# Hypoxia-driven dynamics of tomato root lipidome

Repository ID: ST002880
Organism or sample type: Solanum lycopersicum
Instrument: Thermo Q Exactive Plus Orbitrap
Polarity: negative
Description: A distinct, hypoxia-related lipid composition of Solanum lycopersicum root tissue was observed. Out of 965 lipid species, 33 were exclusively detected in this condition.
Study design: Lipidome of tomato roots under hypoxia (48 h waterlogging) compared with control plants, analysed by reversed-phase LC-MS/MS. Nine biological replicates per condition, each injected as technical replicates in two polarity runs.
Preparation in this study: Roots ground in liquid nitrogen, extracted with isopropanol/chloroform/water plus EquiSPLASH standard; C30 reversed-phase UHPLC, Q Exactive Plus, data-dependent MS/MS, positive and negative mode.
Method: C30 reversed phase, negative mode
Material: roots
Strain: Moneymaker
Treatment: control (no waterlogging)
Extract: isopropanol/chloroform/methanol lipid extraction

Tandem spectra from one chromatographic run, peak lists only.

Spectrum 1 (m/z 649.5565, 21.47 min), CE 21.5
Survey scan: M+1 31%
213.8407 10
476.8610 8
649.5569 999

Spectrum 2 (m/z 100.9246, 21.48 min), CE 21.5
83.9293 15
100.9246 999

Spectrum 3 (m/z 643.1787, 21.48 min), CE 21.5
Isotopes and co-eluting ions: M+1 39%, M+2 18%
100.9322 165
115.9193 369
158.9745 999

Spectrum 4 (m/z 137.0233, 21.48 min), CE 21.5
93.0331 952
108.0199 92
137.0233 999

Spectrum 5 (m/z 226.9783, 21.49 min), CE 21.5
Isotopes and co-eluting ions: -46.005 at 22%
66.9860 52
68.9941 73
112.9843 999
115.9196 91
158.8236 45
158.9745 125
183.1382 50
194.9202 59
219.2492 82

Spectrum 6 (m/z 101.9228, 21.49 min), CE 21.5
99.9243 987
101.9227 999

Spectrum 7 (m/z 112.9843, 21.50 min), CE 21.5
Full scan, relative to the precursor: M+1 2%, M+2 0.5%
68.9943 999
112.9843 98

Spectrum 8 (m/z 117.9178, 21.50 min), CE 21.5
99.9244 999
100.9245 168
117.9179 379

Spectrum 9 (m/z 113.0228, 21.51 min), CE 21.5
68.9943 999

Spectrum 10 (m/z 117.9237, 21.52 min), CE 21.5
99.9244 569
100.9244 101
117.9273 999

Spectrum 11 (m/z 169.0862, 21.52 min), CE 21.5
71.0310 398
97.0644 99
125.0591 122
125.0959 999
146.9445 105
169.0861 502

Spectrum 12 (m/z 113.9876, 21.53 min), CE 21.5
59.0487 40
68.9943 999
69.9976 975
97.9299 217
113.9876 200

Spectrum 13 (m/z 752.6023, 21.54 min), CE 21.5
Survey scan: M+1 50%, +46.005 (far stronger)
68.9942 121
112.9843 999

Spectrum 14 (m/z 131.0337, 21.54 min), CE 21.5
63.0917 51
85.0645 173
87.0436 428
99.9245 359
113.9249 999
131.0338 181

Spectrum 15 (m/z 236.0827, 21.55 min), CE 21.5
65.9254 68
87.9239 109
91.9300 270
103.9186 263
135.9932 87
145.9298 123
174.0088 294
176.0246 816
178.0403 999
203.9412 123
204.9397 86
236.0835 249

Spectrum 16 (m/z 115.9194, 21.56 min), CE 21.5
99.9244 114
115.9194 999

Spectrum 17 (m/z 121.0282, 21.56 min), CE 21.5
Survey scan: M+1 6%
70.8908 179
70.8938 60
94.0285 51
121.0282 999

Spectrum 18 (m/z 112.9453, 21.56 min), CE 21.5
68.9943 999

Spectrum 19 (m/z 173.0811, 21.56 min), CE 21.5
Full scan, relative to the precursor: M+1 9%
57.0332 40
59.0124 114
72.9992 40
99.9245 83
106.9360 36
111.0802 456
115.9198 78
116.9269 97
127.1118 47
173.0811 999

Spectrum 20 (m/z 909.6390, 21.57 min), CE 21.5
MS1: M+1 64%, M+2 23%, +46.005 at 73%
101.0741 60
147.0548 38
163.0326 246
220.9900 26
287.1224 259
333.9664 27
379.1977 30
389.1544 51
555.2371 27
559.8662 28
620.9472 30
645.3938 218
671.4111 187
881.6426 64
909.6395 999

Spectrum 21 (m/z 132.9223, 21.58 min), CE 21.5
100.9323 57
115.9194 999
116.9195 46
132.9222 190

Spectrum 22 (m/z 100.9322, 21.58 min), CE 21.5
70.8937 9
70.8980 15
83.9294 6
100.9322 999

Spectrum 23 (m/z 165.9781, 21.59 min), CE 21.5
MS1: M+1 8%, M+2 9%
57.9744 6
134.0056 11
165.9781 999

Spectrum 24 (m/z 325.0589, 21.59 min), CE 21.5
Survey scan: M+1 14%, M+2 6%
68.9577 72
68.9619 18
162.0247 283
163.0326 148
325.0589 999

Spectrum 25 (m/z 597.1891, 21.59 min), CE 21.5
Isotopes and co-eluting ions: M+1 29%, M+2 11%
56.9807 51
100.9322 249
112.9842 147
115.9193 510
158.9745 999
369.1696 50
411.1652 43

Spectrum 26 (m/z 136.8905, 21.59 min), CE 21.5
93.0331 362
96.8912 23
136.8906 999

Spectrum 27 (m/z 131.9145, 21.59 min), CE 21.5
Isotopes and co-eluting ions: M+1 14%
99.9244 75
100.9322 49
115.9194 999

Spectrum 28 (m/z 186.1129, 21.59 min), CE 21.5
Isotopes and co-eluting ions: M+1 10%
99.9245 33
125.0959 523
142.8967 103
158.8921 232
186.1127 999

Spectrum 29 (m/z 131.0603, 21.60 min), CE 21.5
76.8826 30
85.0646 93
86.0822 28
87.0438 218
98.9378 54
99.9242 147
113.9248 528
131.0605 999

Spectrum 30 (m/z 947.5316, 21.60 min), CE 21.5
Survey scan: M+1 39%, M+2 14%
70.9577 153
70.9618 93
196.0374 78
270.9681 103
271.9844 86
288.9800 62
533.1945 50
535.2121 140
536.2681 56
536.3710 60
537.3762 79
553.8860 50
579.2014 493
593.2968 127
595.3077 435
611.3038 187
639.2952 999
855.5233 756
947.5244 147

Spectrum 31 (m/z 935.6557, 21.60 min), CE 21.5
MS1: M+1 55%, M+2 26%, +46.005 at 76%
103.9654 55
147.0560 30
163.0324 246
287.1223 245
333.1291 33
389.1553 58
407.1675 20
643.4144 33
671.4115 376
752.4438 19
935.6553 999

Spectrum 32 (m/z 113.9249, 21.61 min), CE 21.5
59.0487 26
68.9943 609
69.9976 597
97.9299 103
113.9249 999

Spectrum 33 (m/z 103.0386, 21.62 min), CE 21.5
57.0331 999
59.0486 177
99.9240 169
100.9245 270
103.0387 221

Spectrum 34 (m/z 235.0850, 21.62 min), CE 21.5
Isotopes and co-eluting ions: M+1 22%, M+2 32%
90.9321 567
102.9320 302
103.9185 371
106.9273 328
128.9837 320
145.0155 999
146.9587 608
173.0110 230
178.0405 258
202.9392 400
221.0906 121

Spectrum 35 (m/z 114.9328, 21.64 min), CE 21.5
68.9943 191
97.9300 123
99.9244 624
114.9328 999

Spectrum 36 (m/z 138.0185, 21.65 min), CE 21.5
80.9333 19
108.0204 109
128.8321 21
138.0185 999

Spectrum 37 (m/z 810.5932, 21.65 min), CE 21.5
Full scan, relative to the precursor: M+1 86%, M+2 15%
100.9322 176
115.9194 373
158.9745 999

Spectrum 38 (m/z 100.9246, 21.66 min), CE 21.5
99.9244 330
100.9023 6
100.9247 325
100.9322 999
100.9656 9

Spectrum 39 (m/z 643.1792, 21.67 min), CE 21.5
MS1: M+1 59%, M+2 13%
100.9322 220
115.9194 515
158.9745 999

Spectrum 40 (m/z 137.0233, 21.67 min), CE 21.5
93.0331 999
108.0204 176
119.1478 69
137.0232 979

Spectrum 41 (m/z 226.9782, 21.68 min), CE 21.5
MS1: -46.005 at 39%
68.9138 860
68.9942 45
112.9843 999
115.9195 45
158.9750 65

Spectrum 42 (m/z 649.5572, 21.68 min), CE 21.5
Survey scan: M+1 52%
181.1203 25
280.0780 22
295.3339 22
649.5566 999

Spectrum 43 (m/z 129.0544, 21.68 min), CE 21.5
71.0476 999
79.9205 210
85.0282 726
99.9243 886
101.0231 285
129.0548 421

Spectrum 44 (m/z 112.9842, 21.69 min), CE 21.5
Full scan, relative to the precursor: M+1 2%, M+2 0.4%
68.9943 999
112.9843 94

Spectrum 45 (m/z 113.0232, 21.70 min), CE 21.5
68.9943 999

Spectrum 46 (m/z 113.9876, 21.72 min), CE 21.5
68.9943 999
69.9976 980
97.9300 239
113.9875 159

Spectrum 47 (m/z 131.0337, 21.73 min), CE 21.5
85.0646 58
87.0438 277
98.9377 64
99.1377 45
99.9244 374
113.0225 61
113.9250 999
131.0336 124

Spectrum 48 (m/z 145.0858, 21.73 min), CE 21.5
99.9243 56
100.9322 677
101.9325 71
115.9194 999
116.9196 108
116.9275 53

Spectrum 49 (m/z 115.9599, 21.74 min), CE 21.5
99.9243 999

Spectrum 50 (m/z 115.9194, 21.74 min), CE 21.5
70.7994 12
99.9244 127
115.9194 999

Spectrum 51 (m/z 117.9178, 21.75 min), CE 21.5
99.9244 999
100.9244 155
101.9227 54
117.9179 366
